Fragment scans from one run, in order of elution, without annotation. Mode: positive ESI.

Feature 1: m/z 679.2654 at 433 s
133.089:4
303.191:6
337.112:45
338.115:11
341.209:3
365.143:100
366.147:25
677.457:7

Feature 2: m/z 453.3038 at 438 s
133.089:6
149.063:8
177.115:9
205.054:8
223.065:15
233.074:6
241.218:6
251.058:11
296.199:6
428.286:10
450.295:43
450.797:32
451.300:15
453.305:100

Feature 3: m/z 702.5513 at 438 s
85.105:13
89.062:41
113.137:9
133.089:100
177.116:59
184.077:32
221.141:11
315.297:13
365.144:49
407.064:16
503.317:12
685.523:22
686.524:12
702.551:40

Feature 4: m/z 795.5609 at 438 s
89.063:1
133.089:1
477.258:1
478.261:1
479.260:1
792.497:1
792.621:1
792.992:1
793.620:1
795.561:100

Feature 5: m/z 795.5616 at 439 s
133.089:1
477.256:1
478.256:1
479.277:1
792.478:1
793.496:1
794.006:1
795.562:100

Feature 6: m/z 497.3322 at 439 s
89.063:4
133.089:8
144.084:3
177.117:4
215.028:2
285.067:2
289.171:2
333.191:5
437.261:2
443.334:2
494.321:20
494.824:10
495.330:4
497.331:100

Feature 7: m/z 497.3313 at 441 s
85.104:4
89.063:10
105.035:3
133.088:8
177.115:8
233.076:2
251.083:3
289.167:3
333.199:3
371.254:2
494.322:17
494.823:12
495.327:4
497.331:100

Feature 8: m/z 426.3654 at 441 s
85.032:67
95.089:8
105.037:8
109.104:5
144.102:16
152.996:9
163.153:5
180.994:7
233.071:8
355.219:6
367.290:11
373.229:6
411.372:5
426.367:100

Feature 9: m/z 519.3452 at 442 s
516.334:5
516.837:3
517.382:100
519.343:41

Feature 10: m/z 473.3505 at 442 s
89.062:4
133.089:4
144.081:1
177.118:1
207.057:1
251.083:2
277.103:1
289.161:1
419.245:1
470.297:1
470.794:1
471.289:1
471.340:1
473.355:100

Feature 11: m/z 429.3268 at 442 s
85.031:8
89.063:2
105.038:1
133.088:1
149.057:1
197.015:2
207.056:1
251.086:1
274.186:1
277.104:2
406.262:1
426.368:6
427.369:3
429.327:100

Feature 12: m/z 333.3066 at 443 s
89.064:9
95.051:5
105.036:37
149.063:100
150.067:12
179.003:5
197.015:8
215.024:8
240.274:6

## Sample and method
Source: Homo sapiens
Instrument: maXis
Preparation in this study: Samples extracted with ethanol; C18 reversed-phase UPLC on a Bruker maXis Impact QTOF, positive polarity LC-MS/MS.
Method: C18 RP-UPLC maXis Impact positive mode
Clinical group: healthy late preterm infant
Material: feces
Repository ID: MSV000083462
